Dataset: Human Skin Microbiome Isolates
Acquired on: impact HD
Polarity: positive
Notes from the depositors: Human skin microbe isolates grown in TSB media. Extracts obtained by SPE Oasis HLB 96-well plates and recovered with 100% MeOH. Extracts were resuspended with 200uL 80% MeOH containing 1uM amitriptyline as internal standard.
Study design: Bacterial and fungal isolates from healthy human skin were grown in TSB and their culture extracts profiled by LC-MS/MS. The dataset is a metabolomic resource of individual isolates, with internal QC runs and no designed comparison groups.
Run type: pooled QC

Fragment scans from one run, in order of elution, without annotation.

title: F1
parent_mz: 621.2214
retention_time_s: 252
Peak m/z  intensity
322.095  100
323.099  20
324.101  3
393.964  3
415.967  2
455.983  3
475.991  3
477.986  6
540.004  16
558.015  5
//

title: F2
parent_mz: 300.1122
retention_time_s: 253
Peak m/z  intensity
184.093  7
185.096  1
212.090  14
213.094  2
268.084  100
269.088  14
270.090  2
286.095  6
//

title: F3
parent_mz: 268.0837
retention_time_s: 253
Peak m/z  intensity
130.977  8
148.990  7
156.060  2
167.001  2
184.093  74
185.096  9
212.090  58
213.094  7
240.086  2
268.083  100
//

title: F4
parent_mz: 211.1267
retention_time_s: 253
Peak m/z  intensity
70.032  23
86.067  9
98.031  19
114.064  10
138.103  16
154.051  27
183.129  13
184.093  100
185.094  10
211.129  25
//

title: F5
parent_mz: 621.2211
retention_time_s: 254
Peak m/z  intensity
322.095  100
323.098  21
393.965  19
415.967  11
455.982  15
475.990  18
477.986  31
540.004  91
541.006  11
558.015  25
//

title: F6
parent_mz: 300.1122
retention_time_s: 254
Peak m/z  intensity
184.093  7
185.094  2
212.091  14
213.095  3
240.084  1
268.084  100
269.087  14
270.090  2
272.080  1
286.095  7
//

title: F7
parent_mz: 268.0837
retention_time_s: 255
Peak m/z  intensity
112.965  15
130.977  61
148.989  32
167.002  22
176.987  14
184.093  62
185.099  7
194.999  5
212.090  50
268.083  100
//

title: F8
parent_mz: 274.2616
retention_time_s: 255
Peak m/z  intensity
88.045  6
91.024  5
102.062  7
106.059  8
117.044  6
191.067  6
218.089  3
233.119  5
256.251  23
274.262  100
//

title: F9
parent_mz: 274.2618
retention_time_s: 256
Peak m/z  intensity
88.045  12
106.058  13
178.059  8
179.067  6
191.068  14
205.084  10
218.093  9
233.117  9
256.247  21
274.262  100
//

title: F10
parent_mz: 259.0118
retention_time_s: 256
Peak m/z  intensity
98.947  7
100.964  4
112.966  8
130.977  100
148.989  76
149.998  3
166.957  12
167.002  27
168.954  6
184.970  11
//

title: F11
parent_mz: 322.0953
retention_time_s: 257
Peak m/z  intensity
130.977  12
148.991  3
154.922  3
167.003  4
205.023  4
223.035  4
322.095  100
//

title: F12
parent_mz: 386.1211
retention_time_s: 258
Peak m/z  intensity
106.038  6
130.978  9
155.989  16
215.077  17
229.094  100
230.099  48
231.108  49
305.115  7
320.141  10
386.121  54
//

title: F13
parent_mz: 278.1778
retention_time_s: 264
Peak m/z  intensity
91.025  49
105.042  58
117.044  48
155.063  37
178.058  36
191.067  100
205.083  50
218.093  71
233.116  74
278.180  36
//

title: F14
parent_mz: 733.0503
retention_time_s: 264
Peak m/z  intensity
115.011  7
130.977  7
148.987  4
150.985  3
377.009  8
386.013  5
397.018  2
622.027  19
644.010  100
645.013  11
//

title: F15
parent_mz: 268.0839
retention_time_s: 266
Peak m/z  intensity
156.059  2
168.060  1
184.093  60
185.096  7
196.094  2
212.090  52
213.093  6
214.096  1
240.087  2
268.084  100
//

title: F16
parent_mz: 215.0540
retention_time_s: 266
Peak m/z  intensity
84.964  18
98.945  6
102.980  10
120.993  8
184.093  75
185.097  28
190.030  10
204.049  8
212.090  100
213.094  24
//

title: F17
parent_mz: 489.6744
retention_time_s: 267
Peak m/z  intensity
268.084  9
314.076  11
319.087  9
328.093  31
329.096  3
333.104  38
334.105  4
342.109  100
343.111  12
489.674  16
//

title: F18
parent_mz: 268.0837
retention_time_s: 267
Peak m/z  intensity
156.059  3
168.060  1
184.093  72
185.096  9
196.094  3
212.090  56
213.093  7
214.096  1
240.087  2
268.084  100
//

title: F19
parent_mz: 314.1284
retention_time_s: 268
Peak m/z  intensity
184.093  5
212.090  12
213.094  2
240.087  1
268.084  100
269.088  16
270.090  2
286.096  6
//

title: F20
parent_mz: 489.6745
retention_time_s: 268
Peak m/z  intensity
268.084  9
314.076  10
319.087  8
328.092  30
329.096  3
333.104  38
334.106  4
342.109  100
343.112  12
489.674  17
//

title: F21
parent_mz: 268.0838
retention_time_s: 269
Peak m/z  intensity
156.059  2
168.060  1
184.093  67
185.096  9
196.094  3
212.090  55
213.093  7
214.096  1
240.086  2
268.084  100
//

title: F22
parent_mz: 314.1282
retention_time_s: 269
Peak m/z  intensity
184.093  5
212.090  12
213.094  2
240.087  1
268.084  100
269.087  15
270.090  2
286.096  5
//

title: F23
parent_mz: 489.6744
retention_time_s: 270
Peak m/z  intensity
268.084  9
314.076  11
319.087  8
328.092  31
329.095  3
333.103  35
334.105  4
342.108  100
343.111  12
489.674  13
//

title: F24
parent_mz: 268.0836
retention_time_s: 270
Peak m/z  intensity
130.976  1
156.060  3
168.059  1
184.093  76
185.097  9
196.094  3
212.090  58
213.093  7
240.087  2
268.084  100
//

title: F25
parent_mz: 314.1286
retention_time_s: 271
Peak m/z  intensity
184.092  5
185.096  1
212.090  12
213.094  2
240.087  1
268.084  100
269.087  14
270.090  2
286.096  6
//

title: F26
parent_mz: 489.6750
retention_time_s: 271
Peak m/z  intensity
268.083  11
314.073  13
319.087  6
328.092  34
329.095  6
333.103  23
342.108  100
343.111  13
398.085  14
416.095  34
//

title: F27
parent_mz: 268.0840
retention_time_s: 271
Peak m/z  intensity
130.977  8
148.990  6
156.059  3
176.985  3
184.093  61
185.098  9
196.094  3
212.090  56
213.094  5
268.084  100
//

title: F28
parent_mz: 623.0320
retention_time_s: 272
Peak m/z  intensity
331.945  13
393.964  23
413.971  17
415.967  15
455.983  21
475.990  21
477.986  41
540.004  99
558.015  35
623.032  100
//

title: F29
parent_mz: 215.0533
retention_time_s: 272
Peak m/z  intensity
92.990  31
105.040  29
129.046  29
130.977  74
140.121  39
148.989  33
162.070  51
184.092  68
190.067  60
212.089  100
//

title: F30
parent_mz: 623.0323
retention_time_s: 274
Peak m/z  intensity
331.944  13
393.964  26
413.971  16
415.967  14
455.982  19
475.990  21
477.986  39
540.004  100
558.015  35
623.031  90
//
